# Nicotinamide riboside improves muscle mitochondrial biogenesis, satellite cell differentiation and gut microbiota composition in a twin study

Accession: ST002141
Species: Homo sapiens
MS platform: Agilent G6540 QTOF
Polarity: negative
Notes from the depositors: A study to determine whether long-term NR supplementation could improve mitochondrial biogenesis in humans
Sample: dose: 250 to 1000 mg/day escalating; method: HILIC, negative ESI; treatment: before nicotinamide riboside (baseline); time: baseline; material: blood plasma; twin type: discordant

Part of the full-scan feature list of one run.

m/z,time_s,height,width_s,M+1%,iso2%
322.995,172,8.7e2,15,-,-
535.002,172,8.0e2,7,-,-
544.991,172,7.9e2,10,-,-
478.999,173,1.1e3,10,-,-
332.997,173,1.0e3,9,-,-
502.997,173,9.5e2,38,-,-
454.998,173,9.2e2,26,-,-
416.995,173,9.0e2,16,-,-
845.006,173,8.7e2,12,-,-
316.987,173,8.5e2,6,-,-
635.008,173,8.1e2,5,-,-
638.994,173,7.9e2,16,-,-
633.006,173,7.9e2,5,-,-
542.995,173,1.0e3,12,-,-
256.986,173,9.5e2,15,-,-
761.006,173,8.6e2,16,-,-
466.988,174,1.2e3,6,-,-
468.997,174,1.1e3,14,-,-
629.003,174,1.0e3,39,-,-
615.002,174,9.9e2,8,-,-
484.996,174,9.8e2,22,-,-
452.995,175,9.5e2,18,-,-
829.008,175,9.1e2,17,-,-
587.002,175,8.5e2,7,-,-
607.001,175,8.4e2,8,-,-
755.002,175,7.9e2,24,-,-
374.992,175,1.2e3,20,-,-
534.996,175,9.5e2,16,-,-
353.005,175,9.2e2,5,-,-
723.006,175,8.8e2,17,-,-
487.001,175,7.9e2,11,-,-
520.991,175,7.8e2,6,-,-
506.994,176,9.0e2,19,-,-
474.997,176,9.0e2,17,-,-
559.000,176,8.4e2,19,-,-
424.990,176,1.0e3,18,-,-
292.987,176,9.2e2,9,-,-
404.997,176,9.0e2,7,-,-
711.002,176,8.7e2,17,-,-
344.990,176,7.9e2,6,-,-
426.988,177,1.1e3,9,-,-
595.002,177,9.7e2,10,-,-
384.996,177,9.3e2,18,-,-
394.996,177,9.0e2,12,-,-
619.005,177,8.7e2,11,-,-
250.997,177,8.1e2,7,-,-
659.002,177,7.8e2,5,-,-
561.000,178,8.0e2,11,-,-
849.013,178,7.7e2,7,-,-
566.996,178,1.1e3,5,-,-
761.001,178,9.9e2,12,-,-
290.995,178,8.4e2,6,-,-
346.998,178,8.3e2,9,-,-
843.002,178,7.7e2,18,-,-
450.991,179,1.1e3,15,-,-
341.000,179,1.1e3,18,-,-
637.001,179,1.1e3,16,-,-
368.991,179,9.5e2,18,-,-
476.992,179,9.2e2,11,-,-
555.000,179,9.1e2,19,-,-
625.000,179,9.0e2,6,-,-
556.992,179,7.7e2,5,-,-
308.998,180,1.1e3,12,-,-
400.992,180,1.1e3,8,-,-
318.989,180,1.1e3,8,-,-
567.005,180,8.6e2,7,-,-
180.974,180,8.1e2,17,-,-
570.994,180,7.7e2,3,-,-
564.999,180,1.1e3,13,-,-
434.997,180,9.6e2,24,-,-
505.002,180,9.5e2,10,-,-
438.993,180,9.0e2,6,-,-
517.000,180,8.9e2,31,-,-
402.996,180,8.8e2,19,-,-
544.997,180,8.7e2,18,-,-
462.998,180,8.3e2,11,-,-
663.001,180,8.1e2,13,-,-
388.999,181,9.6e2,6,-,-
512.995,181,8.7e2,20,-,-
354.992,181,8.0e2,16,-,-
454.993,181,1.0e3,13,-,-
416.992,181,8.6e2,6,-,-
641.002,181,8.4e2,10,-,-
526.991,181,7.8e2,3,-,-
795.006,182,8.1e2,12,-,-
667.004,182,8.1e2,14,-,-
579.006,182,7.8e2,6,-,-
676.998,183,8.5e2,19,-,-
773.003,183,7.9e2,13,-,-
482.997,183,1.0e3,18,-,-
432.993,183,9.9e2,11,-,-
548.994,183,9.1e2,10,-,-
486.987,183,8.4e2,4,-,-
635.006,183,8.3e2,4,-,-
603.000,183,8.3e2,14,-,-
729.004,183,8.3e2,9,-,-
646.997,183,8.0e2,11,-,-
479.000,183,7.8e2,6,-,-
422.999,184,1.1e3,54,-,-
259.001,184,1.1e3,5,-,-
440.995,184,1.0e3,14,-,-
342.994,184,1.0e3,11,-,-
615.004,184,8.5e2,6,-,-
378.996,184,8.4e2,10,-,-
669.000,184,8.0e2,30,-,-
404.999,184,7.8e2,6,-,-
294.984,184,1.2e3,11,-,-
350.988,184,1.1e3,9,-,-
336.993,184,1.1e3,10,-,-
532.998,184,1.1e3,26,-,-
418.992,184,9.2e2,13,-,-
388.992,184,9.1e2,9,-,-
456.994,184,9.1e2,12,-,-
372.993,184,9.1e2,7,-,-
468.997,184,8.8e2,8,-,-
466.996,184,8.7e2,14,-,-
230.988,184,8.1e2,29,-,-
430.996,185,9.9e2,30,-,-
502.998,185,9.3e2,7,-,-
604.998,185,9.2e2,23,-,-
550.997,185,8.7e2,9,-,-
382.993,185,8.7e2,11,-,-
765.001,185,8.5e2,13,-,-
649.000,185,8.2e2,24,-,-
250.994,185,8.0e2,8,-,-
549.005,186,1.0e3,4,-,-
622.996,186,9.8e2,7,-,-
426.995,186,9.0e2,6,-,-
383.000,186,8.7e2,4,-,-
438.999,186,8.6e2,6,-,-
334.991,186,8.0e2,5,-,-
580.999,186,7.8e2,9,-,-
338.993,186,1.2e3,18,-,-
386.997,186,1.2e3,4,-,-
566.993,186,1.0e3,7,-,-
697.003,186,9.6e2,4,-,-
712.998,186,8.9e2,17,-,-
757.005,186,8.8e2,10,-,-
404.994,186,8.7e2,4,-,-
688.997,186,8.1e2,18,-,-
462.995,186,7.9e2,6,-,-
420.994,186,7.8e2,13,-,-
376.989,187,1.1e3,5,-,-
436.993,187,1.0e3,13,-,-
650.998,187,9.7e2,11,-,-
406.996,187,8.5e2,5,-,-
618.995,187,7.8e2,18,-,-
414.999,187,9.5e2,13,-,-
468.989,187,8.3e2,7,-,-
396.994,188,1.0e3,23,-,-
362.989,188,1.0e3,7,-,-
458.995,188,9.3e2,6,-,-
318.984,188,8.7e2,6,-,-
374.991,188,8.4e2,7,-,-
256.987,188,8.1e2,7,-,-
466.804,190,1.1e3,6,-,-
550.764,191,1.1e3,5,-,-
1306.418,191,1.1e3,4,-,-
634.726,191,1.1e3,6,-,-
1136.500,191,1.0e3,4,-,-
1222.454,191,1.2e3,4,59,61
1138.495,191,1.1e3,4,49,60
1390.380,191,9.1e2,4,72,51
1056.535,191,8.0e2,4,-,-
382.844,192,1.0e3,6,-,-
1474.342,192,8.9e2,4,-,-
1220.458,192,8.3e2,4,-,-
120.928,195,9.4e2,3,-,-
540.994,195,8.1e2,4,-,-
1008.075,196,1.0e3,3,-,-
398.990,196,1.0e3,5,-,-
294.987,196,9.9e2,4,-,-
1000.087,196,9.4e2,3,-,-
314.994,196,8.1e2,6,-,-
499.000,196,7.8e2,5,-,-
410.988,196,7.8e2,6,-,-
1006.078,197,1.2e3,4,-,-
706.354,197,1.1e3,12,-,-
356.998,197,9.4e2,4,-,-
554.494,198,8.3e2,16,-,-
704.356,198,8.0e2,15,-,-
955.974,201,1.1e3,13,-,-
560.486,202,8.2e2,12,-,-
482.560,202,1.0e3,13,-,-
244.987,202,1.0e3,4,-,-
431.000,202,9.4e2,4,-,-
558.490,202,8.9e2,18,-,-
653.008,202,8.6e2,4,-,-
136.863,202,8.2e2,10,-,-
630.424,202,8.0e2,15,-,-
532.999,202,7.9e2,9,-,-
112.896,203,1.1e3,12,-,-
542.995,203,1.1e3,16,-,-
503.000,203,1.1e3,11,-,-
510.999,203,1.1e3,13,-,-
292.988,203,1.0e3,28,-,-
428.999,203,9.8e2,11,-,-
256.767,203,9.5e2,10,-,-
260.762,203,9.5e2,11,-,-
455.001,203,9.4e2,18,-,-
557.001,203,8.9e2,10,-,-
462.994,203,8.8e2,15,-,-
651.013,203,8.7e2,7,-,-
554.996,203,8.7e2,9,-,-
406.987,203,8.5e2,4,-,-
765.003,203,8.5e2,4,-,-
184.832,203,8.1e2,10,-,-
771.004,203,8.0e2,27,-,-
484.556,203,7.8e2,17,-,-
546.999,203,1.2e3,43,-,-
468.999,203,1.1e3,4,-,-
505.004,203,1.1e3,6,-,-
488.996,203,1.1e3,7,-,-
384.991,203,1.1e3,22,-,-
540.999,203,1.0e3,7,-,-
595.002,203,1.0e3,9,-,-
482.998,203,9.8e2,2,-,-
296.998,203,9.6e2,29,-,-
322.994,203,9.6e2,15,-,-
615.003,203,9.5e2,7,-,-
626.997,203,9.4e2,10,-,-
373.000,203,9.1e2,6,-,-
544.995,203,8.9e2,28,-,-
404.999,203,8.9e2,3,-,-
571.004,203,8.7e2,10,-,-
563.002,203,8.7e2,9,-,-
708.352,203,8.4e2,10,-,-
693.004,203,8.1e2,4,-,-
258.764,204,1.2e3,10,-,-
605.000,204,1.2e3,27,-,-
548.999,204,1.1e3,9,-,-
366.998,204,1.1e3,9,-,-
284.997,204,1.1e3,6,-,-
302.991,204,1.1e3,36,-,-
433.129,204,1.1e3,6,-,-
588.997,204,1.0e3,12,-,-
384.996,204,1.0e3,7,-,-
550.998,204,9.8e2,16,-,-
274.996,204,9.7e2,13,-,-
632.420,204,9.6e2,14,-,-
600.996,204,9.4e2,6,-,-
620.997,204,8.9e2,39,-,-
412.998,204,8.7e2,6,-,-
474.997,204,8.6e2,6,-,-
410.990,204,8.2e2,4,-,-
696.999,204,8.2e2,41,-,-
577.000,204,8.1e2,8,-,-
608.985,204,7.9e2,6,-,-
360.994,204,7.8e2,6,-,-
406.630,204,7.8e2,14,-,-
476.997,205,1.2e3,9,-,-
598.998,205,1.1e3,38,-,-
516.995,205,1.1e3,17,-,-
514.999,205,1.1e3,23,-,-
408.996,205,1.1e3,9,-,-
356.997,205,1.1e3,8,-,-
537.000,205,1.1e3,13,-,-
362.998,205,1.1e3,5,-,-
285.000,205,1.1e3,6,-,-
465.000,205,1.1e3,23,-,-
701.006,205,9.8e2,9,-,-
739.008,205,9.6e2,17,-,-
743.006,205,9.3e2,7,-,-
338.995,205,9.1e2,5,-,-
352.994,205,8.9e2,8,-,-
777.003,205,8.3e2,6,-,-
787.013,205,7.9e2,6,-,-
729.005,205,7.8e2,9,-,-
659.005,205,7.8e2,14,-,-
593.001,205,7.8e2,20,-,-
574.999,205,1.2e3,16,-,-
438.995,205,1.2e3,20,-,-
498.999,205,1.2e3,6,-,-
382.996,205,1.1e3,17,-,-
341.001,205,1.1e3,14,-,-
731.000,205,1.1e3,9,-,-
630.998,205,1.1e3,9,-,-
300.996,205,1.1e3,7,-,-
747.000,205,1.1e3,40,-,-
569.001,205,1.0e3,15,-,-
681.005,205,9.9e2,25,-,-
556.492,205,9.9e2,15,95,-
344.981,205,9.5e2,7,-,-
480.563,205,9.4e2,13,-,-
480.998,205,9.3e2,7,-,-
354.992,205,9.0e2,14,-,-
560.996,205,8.5e2,7,-,-
808.993,205,8.4e2,2,-,-
869.006,205,8.4e2,12,-,-
611.003,205,8.3e2,16,-,-
737.000,205,8.3e2,9,-,-
749.001,205,7.9e2,13,-,-
436.995,206,1.2e3,9,-,-
466.997,206,1.2e3,23,-,-
334.993,206,1.1e3,23,-,-
647.001,206,1.1e3,48,-,-
308.997,206,1.1e3,10,-,-
540.995,206,1.1e3,40,-,-
566.997,206,1.0e3,15,-,-
689.004,206,1.0e3,17,-,-
318.988,206,1.0e3,17,-,-
648.996,206,9.7e2,50,-,-
619.002,206,9.7e2,29,-,-
705.001,206,9.7e2,61,-,-
616.999,206,9.1e2,7,-,-
803.003,206,9.0e2,15,-,-
230.988,206,8.8e2,8,-,-
652.999,206,8.3e2,13,-,-
399.002,206,8.3e2,7,-,-
767.000,206,7.8e2,43,-,-
346.991,206,7.8e2,4,-,-
513.000,206,1.2e3,7,-,-
312.992,206,1.1e3,20,-,-
608.998,206,1.1e3,13,-,-
342.993,206,1.1e3,5,-,-
416.997,206,1.0e3,7,-,-
348.996,206,1.0e3,8,-,-
418.992,206,1.0e3,17,-,-
601.006,206,9.5e2,10,-,-
793.004,206,9.2e2,36,-,-
298.996,206,9.1e2,13,-,-
378.998,206,8.5e2,9,-,-
380.997,206,8.3e2,9,-,-
226.995,206,8.1e2,20,-,-
682.998,206,8.0e2,5,-,-
192.029,206,7.8e2,12,-,-
390.999,207,1.2e3,13,-,-
586.998,207,1.1e3,17,-,-
352.989,207,1.1e3,8,-,-
506.998,207,1.0e3,10,-,-
526.998,207,9.8e2,16,-,-
671.006,207,7.8e2,4,-,-
847.000,207,7.7e2,17,-,-
316.989,208,1.0e3,7,-,-
494.997,208,9.8e2,18,-,-
324.990,208,9.7e2,6,-,-
412.994,208,9.1e2,17,-,-
685.004,208,8.9e2,9,-,-
664.999,208,8.0e2,10,-,-
584.993,208,8.0e2,7,-,-
552.996,208,1.1e3,60,-,-
732.998,208,9.6e2,19,-,-
703.001,208,8.3e2,43,-,-
817.005,208,8.3e2,18,-,-
779.006,208,8.0e2,7,-,-
686.999,208,7.7e2,9,-,-
448.997,209,1.0e3,15,-,-
400.993,209,1.0e3,11,-,-
581.000,209,1.0e3,14,-,-
531.001,209,9.9e2,17,-,-
658.995,209,9.4e2,13,-,-
669.003,209,9.2e2,16,-,-
695.004,209,9.1e2,7,-,-
534.996,209,9.0e2,17,-,-
693.000,209,9.0e2,9,-,-
873.004,209,8.2e2,46,-,-
711.007,209,8.0e2,17,-,-
306.994,209,8.0e2,7,-,-
660.997,209,1.1e3,12,-,-
424.993,209,1.0e3,17,-,-
524.998,209,9.5e2,5,-,-
364.995,209,8.6e2,7,-,-
590.995,210,1.1e3,13,-,-
533.003,210,1.0e3,7,-,-
394.987,210,9.9e2,14,-,-
666.991,210,9.0e2,2,-,-
414.998,210,8.6e2,13,-,-
624.998,210,8.6e2,9,-,-
410.990,210,8.4e2,4,-,-
714.999,210,8.1e2,6,-,-
632.999,211,1.1e3,10,-,-
506.991,211,1.1e3,8,-,-
344.986,211,1.0e3,8,-,-
366.993,211,9.8e2,14,-,-
629.000,211,9.5e2,39,-,-
655.003,211,9.4e2,10,-,-
578.999,211,8.8e2,40,-,-
555.003,211,8.8e2,9,-,-
710.998,211,8.3e2,4,-,-
370.996,211,1.1e3,33,-,-
478.996,211,1.0e3,13,-,-
492.996,211,1.0e3,12,-,-
576.994,211,9.8e2,6,-,-
657.005,211,9.6e2,24,-,-
320.995,211,8.9e2,9,-,-
284.995,211,8.5e2,6,-,-
480.996,211,8.5e2,8,-,-
791.000,211,8.1e2,12,-,-
296.995,211,8.1e2,6,-,-
432.995,212,1.0e3,16,-,-
596.998,212,9.5e2,36,-,-
682.992,212,8.9e2,4,-,-
561.008,212,8.9e2,4,-,-
610.991,212,8.6e2,4,-,-
788.998,212,8.0e2,6,-,-
368.986,213,1.1e3,6,-,-
362.991,213,9.1e2,21,-,-
488.999,213,9.0e2,4,-,-
753.002,213,8.4e2,24,-,-
416.991,213,8.2e2,8,-,-
